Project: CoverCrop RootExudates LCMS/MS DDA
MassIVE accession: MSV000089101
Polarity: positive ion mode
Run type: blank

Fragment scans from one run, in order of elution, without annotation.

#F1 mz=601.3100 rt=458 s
241.1270;641
328.1711;625
351.1969;594
421.2267;516
432.2340;672
452.2906;656
468.2493;609
476.9997;438
478.2567;562
509.2704;438
535.1399;453
542.1974;625
547.8493;875
572.3000;1000
572.7939;953
584.3242;469
592.2885;453
593.8108;641

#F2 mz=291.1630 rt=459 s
77.0419;257
116.0662;229
129.0209;333
133.1066;549
148.0517;326
151.1165;250
201.1001;257
207.1253;285
217.1031;486
219.1075;424
221.0958;348
242.1957;257
247.1419;278
251.1487;1000
258.0759;257
260.1533;312
263.1404;285
277.1967;264

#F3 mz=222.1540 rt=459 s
65.0433;72
88.0469;106
107.0868;173
108.0870;101
116.0601;94
121.1110;79
126.1025;132
165.0683;168
165.0775;166
180.0901;101
192.0763;121
192.0887;200
206.1035;173
207.1007;1000
207.1153;625
208.0913;105
208.1147;144
220.1101;207

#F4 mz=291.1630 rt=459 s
81.0363;187
115.9128;211
125.0622;211
129.0254;530
133.0629;325
135.1122;203
135.1249;384
143.0441;181
170.0689;199
179.0809;313
231.1110;193
231.1502;175
232.1229;1000
232.1765;175
249.1247;548
260.1544;169
261.9070;169
274.1694;235

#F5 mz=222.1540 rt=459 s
95.0845;65
97.0703;79
98.0640;110
105.0711;53
107.0854;146
118.0474;118
119.0900;78
129.0730;61
145.1076;120
152.0709;150
165.0715;78
166.0805;68
180.0978;70
206.1030;249
207.1036;1000
208.1074;155
208.1200;95
219.0845;53

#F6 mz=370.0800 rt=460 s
105.0688;577
106.0610;558
111.0100;788
115.0779;731
123.0385;962
141.0932;635
171.1631;519
184.1193;519
197.0744;693
207.1077;693
217.7685;1000
237.1238;538
284.1510;885
311.1180;927
311.1301;895
330.1875;538
352.1670;538
352.3056;673

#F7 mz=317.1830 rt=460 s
105.0711;133
123.0822;139
133.0986;154
145.1030;1000
146.1017;133
147.1180;250
159.1202;798
196.1285;139
218.0856;183
218.1167;142
229.1987;195
243.2087;467
271.2001;781
271.2136;716
272.1973;218
272.2151;194
300.2616;141
300.2741;140

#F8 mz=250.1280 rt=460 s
91.0525;83
145.0460;43
148.1159;53
195.0303;83
206.1097;80
207.1005;78
207.1464;85
208.1068;101
220.1163;102
221.1215;150
232.1125;62
234.1259;112
234.1349;69
235.0630;56
235.1395;1000
236.1315;79
236.1419;74
245.1881;107

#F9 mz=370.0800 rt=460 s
80.0259;512
123.1198;357
153.1247;488
179.1041;548
193.1661;345
214.9966;798
227.0659;1000
246.1536;345
270.1446;429
281.0829;357
285.1101;381
287.1594;405
311.1246;357
329.1307;433
329.1443;342
329.2635;512
334.2270;631
340.3333;369

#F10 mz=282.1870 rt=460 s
96.0824;228
115.0028;1000
134.0956;324
135.1139;346
143.0545;221
145.1039;353
157.0878;309
172.1189;427
200.2035;250
210.0966;382
211.1403;758
225.1523;985
238.1637;284
241.1608;478
252.1890;390
253.1778;529
264.1737;607
264.1915;228

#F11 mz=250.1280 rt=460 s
70.0099;180
91.0560;195
135.1180;171
155.0964;127
163.1134;238
206.1832;201
208.1174;136
219.1161;149
220.1082;229
220.1186;124
221.1275;181
222.0985;133
222.1333;650
223.1367;151
234.1220;141
234.1319;124
235.1349;1000
236.1459;206

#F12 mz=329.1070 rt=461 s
131.0803;346
144.1736;154
147.1261;149
164.8882;149
197.1061;165
217.0968;213
227.1805;192
235.1474;128
247.1185;128
247.1936;138
248.2018;133
259.1102;160
283.2316;165
288.2067;160
311.2415;144
311.2592;202
312.2072;128
312.2639;1000

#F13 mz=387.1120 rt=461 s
105.0432;536
108.0517;652
135.0878;522
139.1316;710
152.9931;478
155.0471;783
202.0412;435
228.1375;594
251.1481;478
287.8102;536
300.2108;1000
305.8856;536
330.2699;696
332.2117;594
345.7974;464
347.1803;565
347.2063;609
369.2032;551

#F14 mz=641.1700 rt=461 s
149.0276;381
227.1402;351
229.0509;984
229.0655;1000
229.0805;432
247.1294;331
273.0029;381
334.1515;331
336.2148;321
435.1199;492
441.2023;331
522.7231;953
532.7275;472
562.2852;331
595.9529;442
598.3965;371
606.2619;462
611.8396;552

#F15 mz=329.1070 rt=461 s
71.0471;614
86.0596;614
95.0920;977
131.0849;909
159.0367;614
164.0294;705
176.1458;568
181.1011;591
182.0411;818
198.0673;818
201.1142;773
227.1769;818
237.0751;614
253.0578;886
257.2035;841
269.0906;568
312.2664;1000
312.2924;1000

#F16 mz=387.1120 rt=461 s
111.0761;505
135.0750;319
141.0574;319
178.9010;352
201.0720;297
203.0812;560
221.0734;473
254.0424;286
259.0529;415
262.1349;330
263.9923;308
291.1416;297
299.1925;1000
305.8912;414
305.9012;422
329.1343;308
346.2436;297
347.1251;319

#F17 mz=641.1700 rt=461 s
99.0418;213
229.0414;419
229.0537;667
229.0703;1000
238.2039;298
271.1332;220
299.0476;192
321.1246;277
324.1935;255
330.1446;213
414.1394;184
414.2396;241
435.1197;184
450.2289;234
514.0801;199
531.2278;262
561.7342;312
632.0849;582

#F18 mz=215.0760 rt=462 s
77.0383;122
79.0575;73
81.0723;79
91.0533;193
91.0582;104
105.0328;258
115.0529;124
128.0612;425
128.0677;195
129.0690;215
137.0603;76
141.0706;955
142.0741;153
143.0849;221
143.0942;69
153.0707;304
154.0778;1000
169.1030;260

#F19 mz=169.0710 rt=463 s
91.0558;61
115.0546;309
116.0594;35
127.0528;57
128.0623;312
129.0698;49
129.0785;64
141.0714;615
142.0736;37
152.0652;237
153.0707;1000
154.0792;575
155.0845;63
165.0689;25

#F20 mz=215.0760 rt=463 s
77.0386;114
81.0710;114
91.0545;348
105.0350;260
115.0546;188
117.0698;97
127.0554;124
128.0612;692
129.0696;324
141.0696;1000
142.0770;216
143.0858;214
153.0720;279
154.0770;862
154.0851;199
155.0842;125
169.1015;276
179.0888;89

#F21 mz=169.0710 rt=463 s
91.0577;43
115.0546;589
116.0610;65
127.0517;49
128.0624;364
128.0694;93
129.0685;79
129.0747;28
141.0706;838
142.0708;42
151.0589;30
152.0640;308
153.0699;1000
153.0789;233
154.0783;836
155.0791;58
155.0887;61
167.0836;29

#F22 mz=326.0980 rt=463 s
105.0352;520
106.0357;48
130.1655;59
143.0867;80
157.0488;59
171.1148;63
173.0546;522
197.0978;91
213.0395;61
215.1100;105
243.0760;91
243.1059;54
253.0545;1000
254.0594;121
266.1027;150
285.0815;87
296.1185;118
313.0813;277

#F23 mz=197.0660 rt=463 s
115.0556;160
128.0623;197
141.0667;322
141.0739;659
152.0608;218
153.0724;1000
154.0764;859
154.0844;537
155.0835;255
165.0671;175
165.0744;132
178.0799;390
178.0911;149
179.0930;256
181.0665;863
182.0749;948
183.0757;181
183.0864;149

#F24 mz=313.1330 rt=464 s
79.0605;133
94.0568;143
94.0638;158
107.0698;246
193.1037;511
194.1217;181
205.0658;71
211.0893;120
211.1004;253
212.0997;75
248.1902;107
253.1365;252
253.1511;1000
263.1259;75
281.1339;423
284.1423;71
295.1487;141
296.2310;129

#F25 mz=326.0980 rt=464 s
105.0314;583
105.0394;672
125.0975;93
143.0437;163
155.0918;95
157.0378;100
169.1048;112
171.1175;161
173.0480;145
173.0574;618
185.0344;128
211.1147;87
215.1138;123
221.1361;83
253.0535;1000
254.0630;172
266.1311;84
313.0781;367

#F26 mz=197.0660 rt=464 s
115.0539;584
128.0557;146
128.0636;161
130.0813;115
141.0690;1000
141.0768;374
144.0100;188
153.0672;333
153.0747;312
154.0770;699
155.0866;374
169.1014;118
178.0808;605
179.0837;826
181.0575;198
181.0685;627
182.0718;792
182.1047;146

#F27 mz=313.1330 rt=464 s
94.0610;225
107.0689;632
147.0853;270
168.0284;141
172.1211;162
193.0965;113
193.1094;680
194.1177;323
200.1550;123
210.8880;147
211.1081;171
224.0711;114
232.0495;108
239.1327;177
253.1429;1000
278.1946;168
281.1382;129
286.2027;126

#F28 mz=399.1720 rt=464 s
167.1200;116
170.1611;92
211.0579;119
242.8688;140
253.0666;121
253.1323;79
267.1164;137
267.1250;127
271.0809;77
283.1065;107
283.1159;123
287.0824;86
297.1314;659
327.1397;323
327.1518;299
328.1512;83
343.1385;1000
344.1325;89

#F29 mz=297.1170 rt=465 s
77.0478;135
79.0544;188
91.0607;168
123.0829;130
133.0607;284
133.0945;202
137.0309;125
173.1133;178
186.1334;183
202.1622;125
207.1369;120
211.0777;120
223.1438;270
226.1559;140
238.1506;221
239.1461;130
280.1435;193
280.2076;1000

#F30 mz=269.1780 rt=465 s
109.1052;415
121.1091;198
128.0203;342
141.1368;270
159.0808;211
159.0920;391
182.1033;237
199.1396;309
212.1505;270
223.1377;632
226.1598;198
237.0733;600
239.1707;290
252.1456;263
252.1688;398
252.1812;1000
252.1938;544
255.1980;270

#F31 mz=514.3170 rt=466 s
108.0532;74
152.1104;1000
153.1142;77
170.1174;137
171.1071;89
227.1237;143
227.1398;194
252.1931;179
252.2049;181
261.0774;77
266.1051;177
270.2135;160
320.1429;134
321.2546;146
344.0964;94
372.1499;114
452.2454;94
460.7124;86

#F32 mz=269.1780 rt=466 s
143.0464;160
169.0199;338
170.0936;190
173.0842;320
185.1270;160
198.1189;160
199.1392;344
223.1195;338
226.1261;160
226.1601;322
235.1082;516
237.0741;249
238.0763;243
240.1863;166
241.1801;160
251.1091;166
252.1688;376
252.1842;1000

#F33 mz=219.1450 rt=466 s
91.0564;76
95.0874;67
96.9648;111
105.0715;137
105.0777;161
119.0844;311
121.1026;143
131.0892;159
133.1002;187
133.1085;96
135.0842;91
145.0991;80
157.1094;83
161.1317;400
185.1364;107
201.0496;135
203.1472;1000
205.0933;148

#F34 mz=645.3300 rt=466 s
87.0501;904
89.0622;397
133.1023;329
159.1376;356
217.1230;507
245.1184;342
281.1788;315
318.1576;315
394.1997;342
431.2589;370
492.7542;342
497.2101;603
504.0816;411
548.1936;411
587.1232;342
600.4000;329
616.3196;1000
619.8482;384

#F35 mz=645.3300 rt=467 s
267.0204;895
293.2245;708
351.1133;562
367.1423;500
377.1356;542
483.2812;500
543.9933;542
555.3660;500
559.3034;729
582.1907;542
600.1849;542
600.3195;583
605.2173;750
616.8256;1000
618.2957;708
625.9896;646
636.3230;562
637.3330;542

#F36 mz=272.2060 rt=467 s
137.9622;200
139.0694;216
146.0971;240
155.1481;192
156.1053;264
161.1007;192
167.0802;192
167.9877;392
176.9591;416
199.1059;1000
200.1427;400
211.1398;192
216.1779;301
228.1710;608
239.0822;200
254.1604;296
255.1124;200
272.2052;272

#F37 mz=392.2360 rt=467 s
83.0268;124
121.0382;68
147.0728;64
177.1012;97
181.0737;365
199.1188;81
222.1837;1000
225.0907;64
263.2036;73
310.2138;68
320.2332;626
349.2580;78
352.2076;89
361.2528;63
375.2408;477
375.2610;122
376.2430;154
376.2586;84

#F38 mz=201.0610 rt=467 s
91.0562;134
115.0540;239
115.0604;123
127.0562;143
128.0630;560
129.0695;569
130.0784;64
141.0721;100
141.0800;66
142.0780;278
153.0704;825
154.0766;419
154.0835;172
155.0862;1000
155.0981;140
156.0968;72
156.1030;55
158.0722;79

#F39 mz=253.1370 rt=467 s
121.0142;309
121.1077;537
131.0888;455
147.1228;558
159.1085;333
159.1253;325
185.1249;553
192.0952;829
196.1108;333
197.1209;366
199.1305;317
203.1845;1000
224.1075;317
237.1391;317
237.1609;488
238.1565;640
239.1346;512
239.1638;561

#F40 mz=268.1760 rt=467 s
139.0159;852
156.0975;1000
171.1003;348
196.1091;418
198.1199;514
208.1165;478
222.1313;496
223.1114;504
224.1424;331
225.1181;357
225.1454;331
237.0831;357
238.1584;882
239.1431;391
250.1751;558
251.1611;504
253.0913;331
268.1779;732

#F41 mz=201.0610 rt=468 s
77.0380;82
91.0551;259
105.0356;55
115.0544;313
127.0564;232
128.0612;391
129.0704;578
129.0800;81
141.0692;214
142.0759;85
142.0831;81
152.0666;78
153.0702;645
154.0744;205
154.0865;84
155.0865;1000
156.0875;104
156.0961;55

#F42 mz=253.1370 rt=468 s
81.0743;456
112.9959;656
117.0725;511
121.1023;711
142.0729;511
161.1378;522
164.0471;500
172.0936;594
180.0917;667
184.1161;933
196.1271;1000
203.1780;654
210.0967;689
211.1471;689
224.1434;922
237.1411;500
238.1564;808
239.1310;878

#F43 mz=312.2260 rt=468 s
81.0720;146
83.0912;116
105.0693;108
107.0809;124
149.1262;116
166.1582;1000
167.1646;166
191.0994;146
207.1080;148
209.1121;113
214.0715;148
225.1080;468
225.1202;362
253.1094;365
253.1397;193
285.1331;763
294.1976;111
294.2244;231

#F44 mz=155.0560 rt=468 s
72.9422;91
77.0442;127
91.0578;54
115.0568;1000
117.0734;46
126.0480;170
127.0538;759
127.0601;305
128.0610;693
128.0695;175
129.0707;165
141.0792;43
151.0658;70
152.0521;53
152.0638;381
152.1107;41
153.0659;475
153.0736;831

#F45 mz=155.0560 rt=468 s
77.0396;87
78.0429;28
101.0434;36
102.9584;30
114.0484;53
115.0508;345
115.0581;449
126.0562;91
127.0554;753
128.0620;608
129.0641;109
129.0733;182
139.0606;45
140.0721;32
152.0576;101
152.0649;111
152.0746;43
153.0712;1000

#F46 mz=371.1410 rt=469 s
94.0463;102
108.0214;89
127.1156;231
139.0470;123
139.1113;93
149.1384;68
172.0750;96
239.1926;102
245.0795;136
289.1113;1000
290.1096;124
290.1188;68
300.2816;80
314.2628;111
325.2343;86
329.1454;71
330.1484;340
335.2155;151

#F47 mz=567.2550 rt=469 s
159.0849;21
272.1705;35
295.1330;1000
296.1267;29
296.1435;75
422.1344;25
508.7556;22
526.2097;22

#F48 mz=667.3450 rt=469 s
374.2077;340
409.1954;330
453.1267;321
501.9241;1000
523.2300;330
538.2871;291
540.2374;301
544.2748;243
553.8105;223
558.6940;272
562.2912;417
575.2182;223
617.8052;233
626.2475;233
638.8224;233
650.3154;369
658.7603;223
658.8948;350

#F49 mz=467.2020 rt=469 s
117.0734;697
131.0853;349
133.0828;364
201.1136;364
217.1092;333
222.1418;454
295.0901;758
296.1374;394
298.1249;439
301.0161;1000
303.9483;394
367.1813;606
370.2738;424
407.2140;349
431.1937;349
431.2499;500
433.2226;561
440.2112;364

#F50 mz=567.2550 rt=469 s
295.1332;1000
296.1328;77
296.1463;65

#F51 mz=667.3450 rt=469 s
141.0534;95
207.0592;70
289.2072;72
295.1282;72
304.0825;72
309.1718;70
378.1834;81
381.1772;67
417.7643;72
445.7220;72
454.1255;134
567.1768;92
592.3209;67
605.5337;89
625.3207;72
627.2700;95
659.3842;89
667.3360;1000

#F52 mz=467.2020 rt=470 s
112.1201;397
131.0853;353
153.1434;323
191.1045;382
207.0271;1000
222.2039;647
237.1086;647
292.2297;338
319.1447;441
327.1379;353
338.0378;397
356.8536;353
402.3075;338
405.2698;353
406.1921;353
407.2093;397
410.1328;441
421.0884;397

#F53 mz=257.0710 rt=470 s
143.0783;41
143.0858;56
145.0935;42
155.0910;53
178.0801;57
185.1399;71
197.1141;43
199.1373;64
200.1273;46
225.0759;1000
226.0809;95
229.0999;54
240.0973;999
240.1172;135
240.1779;55
241.0899;85
241.1027;186
242.0824;85

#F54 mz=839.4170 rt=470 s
195.1237;31
437.2464;25
487.8607;33
567.2782;1000
568.2716;105
568.2925;148
568.4111;31
590.3147;26
624.9672;44
663.2409;28
669.3220;31
711.0264;31
739.3567;35
785.4985;28
796.4488;31
821.3792;28
822.3824;39
839.4238;671

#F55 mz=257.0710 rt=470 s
62.9891;41
162.0564;25
169.1094;33
187.1340;27
200.1137;34
210.0644;28
211.0575;65
214.0668;26
222.1813;43
225.0713;414
225.0798;169
226.0788;44
227.1544;31
239.1674;58
240.0970;1000
241.0935;49
241.1013;48
241.1126;41

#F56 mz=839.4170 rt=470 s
295.1310;114
340.0725;47
382.2130;44
489.2197;42
547.1923;77
551.3269;102
556.3883;42
567.2734;1000
568.2648;65
570.2523;82
638.3251;52
671.2885;42
698.4590;64
757.2829;40
795.3305;86
799.4215;44
824.5538;49
839.4183;594

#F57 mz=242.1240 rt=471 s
77.0447;94
80.0558;83
83.0887;101
89.8866;92
109.1015;151
137.1382;207
172.0850;116
182.1071;142
186.0913;139
186.0998;113
187.0934;140
187.1084;151
194.0986;90
200.1103;1000
209.1198;129
212.1026;144
212.1116;200
240.1470;86

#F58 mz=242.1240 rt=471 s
55.0571;333
95.0858;348
97.1029;262
117.0698;234
125.0317;333
161.0733;277
172.0938;277
186.0879;277
186.0971;397
199.1427;277
200.1059;1000
201.1083;333
209.1249;496
212.1044;872
213.1132;582
224.1400;744
225.1280;305
227.0807;333

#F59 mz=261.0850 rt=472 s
77.0425;160
91.0545;73
103.0578;129
105.0354;693
127.0557;92
129.0707;341
130.0820;71
131.0467;218
131.0550;103
145.1003;80
155.0875;974
156.0883;257
157.1073;114
159.0454;1000
160.0486;69
232.1074;153
246.1222;153
247.1391;257

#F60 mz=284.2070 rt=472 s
128.0591;421
142.0484;326
160.0700;410
161.1424;884
166.0833;389
185.1266;316
188.1453;337
202.1125;316
203.1711;347
223.1024;358
243.1691;367
243.1833;527
255.2004;474
261.1168;326
266.1611;1000
266.1884;884
266.2010;316
268.0343;347
